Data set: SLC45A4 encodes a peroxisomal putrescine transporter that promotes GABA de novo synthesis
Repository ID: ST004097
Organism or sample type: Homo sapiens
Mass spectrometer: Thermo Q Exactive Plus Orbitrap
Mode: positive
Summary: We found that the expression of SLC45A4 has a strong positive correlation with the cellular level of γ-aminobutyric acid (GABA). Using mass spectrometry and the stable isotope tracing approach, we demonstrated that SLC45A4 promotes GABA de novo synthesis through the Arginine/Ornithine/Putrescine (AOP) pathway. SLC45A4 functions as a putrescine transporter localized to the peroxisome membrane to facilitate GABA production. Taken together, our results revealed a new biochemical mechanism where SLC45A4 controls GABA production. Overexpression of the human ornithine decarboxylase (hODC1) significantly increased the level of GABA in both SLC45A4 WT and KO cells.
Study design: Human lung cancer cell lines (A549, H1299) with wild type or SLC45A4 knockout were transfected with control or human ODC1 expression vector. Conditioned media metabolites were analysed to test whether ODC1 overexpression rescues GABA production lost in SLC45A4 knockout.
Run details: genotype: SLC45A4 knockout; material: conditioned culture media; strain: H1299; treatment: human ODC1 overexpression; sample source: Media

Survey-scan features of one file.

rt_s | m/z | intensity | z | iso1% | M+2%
74 | 153.103 | 4.5e4 | - | - | -
74 | 619.883 | 2.4e5 | 1 | 20 | -
74 | 612.941 | 1.5e5 | - | - | -
74 | 540.891 | 1.1e5 | - | - | -
74 | 746.527 | 1.1e5 | - | - | -
74 | 451.315 | 1.0e5 | 2 | 47 | -
74 | 478.860 | 9.8e4 | - | - | -
74 | 567.942 | 8.5e4 | - | - | -
74 | 668.823 | 8.2e4 | - | - | -
74 | 468.390 | 8.2e4 | - | - | -
74 | 593.938 | 8.1e4 | - | - | -
74 | 495.869 | 6.8e4 | - | - | -
74 | 577.873 | 6.5e4 | - | - | -
74 | 512.896 | 6.5e4 | - | - | -
74 | 229.199 | 6.0e4 | - | - | -
74 | 586.964 | 5.4e4 | - | - | -
74 | 610.932 | 5.1e4 | - | - | -
74 | 452.395 | 4.6e4 | - | - | -
75 | 214.988 | 3.1e5 | - | - | -
75 | 796.542 | 2.9e5 | - | - | -
75 | 840.568 | 1.4e5 | - | - | -
75 | 595.914 | 7.2e4 | - | - | -
75 | 884.595 | 6.7e4 | - | - | -
75 | 279.074 | 6.1e4 | - | - | -
75 | 473.329 | 5.4e4 | - | - | -
75 | 294.207 | 9.7e4 | - | - | -
75 | 534.357 | 6.3e4 | - | - | -
75 | 284.331 | 5.0e4 | - | - | -
75 | 203.092 | 4.8e4 | - | - | -
75 | 223.154 | 4.6e4 | - | - | -
75 | 289.293 | 1.1e5 | - | - | -
76 | 270.279 | 4.8e4 | - | - | -
76 | 238.180 | 5.2e4 | - | - | -
76 | 309.218 | 4.6e4 | - | - | -
77 | 113.071 | 5.4e4 | - | - | -
77 | 143.118 | 5.1e4 | - | - | -
78 | 645.430 | 7.9e4 | 2 | 87 | -
78 | 725.485 | 5.2e4 | - | - | -
78 | 235.154 | 5.0e4 | - | - | -
78 | 667.444 | 1.1e5 | 2 | 73 | -
78 | 733.483 | 1.1e5 | 2 | 76 | -
78 | 372.244 | 1.0e5 | - | - | -
78 | 760.585 | 7.9e4 | - | - | -
78 | 339.337 | 7.6e4 | - | - | -
78 | 164.079 | 5.8e4 | - | - | -
78 | 341.317 | 5.4e4 | - | - | -
78 | 543.362 | 4.7e4 | - | - | -
78 | 243.083 | 4.6e4 | - | - | -
79 | 653.428 | 2.8e5 | 2 | 62 | -
79 | 741.480 | 2.3e5 | - | - | -
79 | 631.414 | 2.2e5 | 2 | 76 | -
79 | 719.968 | 2.2e5 | - | - | -
79 | 609.402 | 1.5e5 | 2 | 68 | -
79 | 587.388 | 1.2e5 | 2 | 61 | -
79 | 711.470 | 1.1e5 | 2 | 86 | -
79 | 689.457 | 1.0e5 | 2 | 89 | -
79 | 777.509 | 8.0e4 | 2 | 83 | -
79 | 623.417 | 6.1e4 | - | - | -
79 | 799.522 | 5.8e4 | - | - | -
79 | 763.493 | 2.0e5 | 2 | 90 | -
79 | 755.496 | 1.0e5 | 2 | 90 | -
79 | 565.376 | 7.1e4 | - | - | -
79 | 312.166 | 5.2e4 | - | - | -
79 | 697.454 | 3.0e5 | 2 | 81 | -
79 | 244.264 | 8.7e4 | - | - | -
79 | 478.861 | 8.5e4 | - | - | -
79 | 574.914 | 7.8e4 | - | - | -
79 | 668.823 | 7.7e4 | - | - | -
79 | 589.962 | 6.7e4 | - | - | -
79 | 304.286 | 6.7e4 | - | - | -
79 | 586.965 | 6.7e4 | - | - | -
80 | 719.467 | 3.0e5 | 1 | 31 | -
80 | 619.883 | 2.9e5 | 1 | 25 | -
80 | 741.982 | 2.1e5 | - | - | -
80 | 785.506 | 1.6e5 | 2 | 84 | -
80 | 807.519 | 1.2e5 | 2 | 83 | -
80 | 567.942 | 9.9e4 | - | - | -
80 | 742.483 | 9.4e4 | - | - | -
80 | 573.912 | 8.9e4 | - | - | -
80 | 593.938 | 8.8e4 | - | - | -
80 | 703.575 | 7.8e4 | - | - | -
80 | 577.873 | 6.6e4 | - | - | -
80 | 200.201 | 4.9e4 | - | - | -
80 | 183.102 | 4.7e4 | - | - | -
80 | 829.532 | 7.3e4 | 2 | 94 | -
80 | 369.224 | 5.9e4 | - | - | -
80 | 513.321 | 5.8e4 | - | - | -
80 | 230.248 | 7.1e4 | - | - | -
80 | 209.173 | 4.9e4 | - | - | -
80 | 413.250 | 4.8e4 | - | - | -
81 | 524.372 | 2.1e5 | 1 | 31 | -
81 | 716.937 | 1.6e5 | - | - | -
81 | 629.386 | 1.1e5 | - | - | -
81 | 437.291 | 7.5e4 | - | - | -
81 | 459.304 | 6.7e4 | - | - | -
81 | 527.662 | 6.3e4 | - | - | -
81 | 782.475 | 5.6e4 | - | - | -
81 | 240.028 | 2.9e5 | - | - | -
81 | 694.422 | 2.7e5 | 2 | 63 | -
81 | 496.340 | 2.6e5 | 1 | 31 | -
81 | 650.898 | 2.3e5 | 2 | 43 | -
81 | 717.439 | 6.3e4 | - | - | -
81 | 205.147 | 6.2e4 | - | - | -
81 | 169.170 | 5.9e4 | - | - | -
81 | 328.212 | 5.5e4 | - | - | -
81 | 498.310 | 5.2e4 | - | - | -
81 | 273.167 | 1.5e5 | - | - | -
81 | 522.356 | 1.3e5 | - | - | -
81 | 738.449 | 1.2e5 | 2 | 83 | -
81 | 760.462 | 1.2e5 | 2 | 55 | -
81 | 201.997 | 9.2e4 | - | - | -
81 | 548.365 | 7.1e4 | - | - | -
81 | 542.337 | 6.8e4 | - | - | -
81 | 170.137 | 6.2e4 | - | - | -
81 | 415.278 | 6.2e4 | - | - | -
81 | 172.058 | 5.6e4 | - | - | -
81 | 241.061 | 5.0e4 | - | - | -
82 | 465.286 | 6.8e4 | - | - | -
82 | 636.417 | 6.1e4 | - | - | -
82 | 716.436 | 2.0e5 | - | - | -
82 | 261.131 | 1.6e5 | - | - | -
82 | 540.833 | 1.6e5 | 2 | 42 | -
82 | 443.273 | 7.4e4 | - | - | -
82 | 592.391 | 7.1e4 | - | - | -
82 | 218.023 | 6.6e4 | - | - | -
82 | 460.312 | 5.9e4 | - | - | -
82 | 218.007 | 5.1e4 | - | - | -
82 | 401.263 | 4.8e4 | - | - | -
82 | 372.223 | 1.4e5 | - | - | -
82 | 416.250 | 1.1e5 | - | - | -
82 | 416.286 | 5.6e4 | - | - | -
83 | 421.260 | 8.0e4 | - | - | -
83 | 517.328 | 7.0e4 | - | - | -
83 | 478.862 | 5.3e4 | - | - | -
83 | 282.191 | 5.2e4 | - | - | -
83 | 540.331 | 3.1e5 | 1 | 22 | -
83 | 496.806 | 1.2e5 | - | - | -
83 | 297.218 | 7.6e4 | - | - | -
83 | 322.213 | 6.5e4 | - | - | -
83 | 518.318 | 2.8e5 | 2 | 47 | -
83 | 474.291 | 1.8e5 | - | - | -
83 | 252.171 | 5.6e4 | - | - | -
83 | 82.053 | 4.9e4 | - | - | -
84 | 187.058 | 4.7e4 | - | - | -
84 | 154.005 | 1.0e5 | - | - | -
84 | 194.041 | 8.2e4 | - | - | -
84 | 229.987 | 5.9e4 | - | - | -
84 | 203.223 | 1.7e5 | - | - | -
84 | 146.165 | 1.1e5 | - | - | -
84 | 144.102 | 8.4e4 | - | - | -
84 | 183.010 | 7.4e4 | - | - | -
84 | 247.004 | 7.3e4 | - | - | -
84 | 115.062 | 5.5e4 | - | - | -
84 | 214.998 | 4.8e4 | - | - | -
85 | 496.305 | 1.9e5 | - | - | -
85 | 182.026 | 7.6e4 | - | - | -
85 | 141.005 | 7.4e4 | - | - | -
85 | 128.954 | 7.2e4 | - | - | -
85 | 289.126 | 6.5e4 | - | - | -
85 | 332.991 | 6.1e4 | - | - | -
85 | 356.991 | 5.7e4 | - | - | -
85 | 377.234 | 5.3e4 | - | - | -
85 | 386.239 | 5.2e4 | - | - | -
85 | 696.438 | 5.0e4 | - | - | -
85 | 204.016 | 4.6e4 | - | - | -
85 | 124.024 | 1.4e5 | - | - | -
85 | 158.013 | 1.3e5 | - | - | -
85 | 648.381 | 8.6e4 | - | - | -
85 | 158.996 | 7.4e4 | - | - | -
85 | 474.793 | 7.0e4 | - | - | -
85 | 495.315 | 6.7e4 | - | - | -
85 | 143.118 | 6.0e4 | - | - | -
85 | 208.075 | 5.8e4 | - | - | -
85 | 226.073 | 5.2e4 | - | - | -
85 | 183.102 | 4.8e4 | - | - | -
85 | 193.108 | 4.8e4 | - | - | -
85 | 183.062 | 1.9e5 | - | - | -
85 | 116.046 | 5.3e4 | - | - | -
86 | 242.023 | 1.2e5 | - | - | -
86 | 451.289 | 1.1e5 | - | - | -
86 | 473.302 | 8.9e4 | - | - | -
86 | 338.869 | 7.7e4 | - | - | -
86 | 490.287 | 5.4e4 | - | - | -
86 | 210.019 | 9.9e4 | - | - | -
86 | 224.128 | 7.5e4 | - | - | -
86 | 127.087 | 6.6e4 | - | - | -
86 | 226.165 | 5.8e4 | - | - | -
86 | 168.102 | 4.7e4 | - | - | -
86 | 218.034 | 1.6e5 | - | - | -
86 | 206.028 | 1.5e5 | - | - | -
86 | 166.055 | 1.5e5 | - | - | -
86 | 180.102 | 1.1e5 | - | - | -
86 | 157.170 | 1.1e5 | - | - | -
86 | 402.234 | 1.1e5 | - | - | -
86 | 297.991 | 1.0e5 | - | - | -
86 | 446.260 | 8.1e4 | - | - | -
86 | 407.262 | 6.0e4 | - | - | -
86 | 93.022 | 5.6e4 | - | - | -
86 | 504.302 | 5.5e4 | - | - | -
86 | 186.043 | 5.3e4 | - | - | -
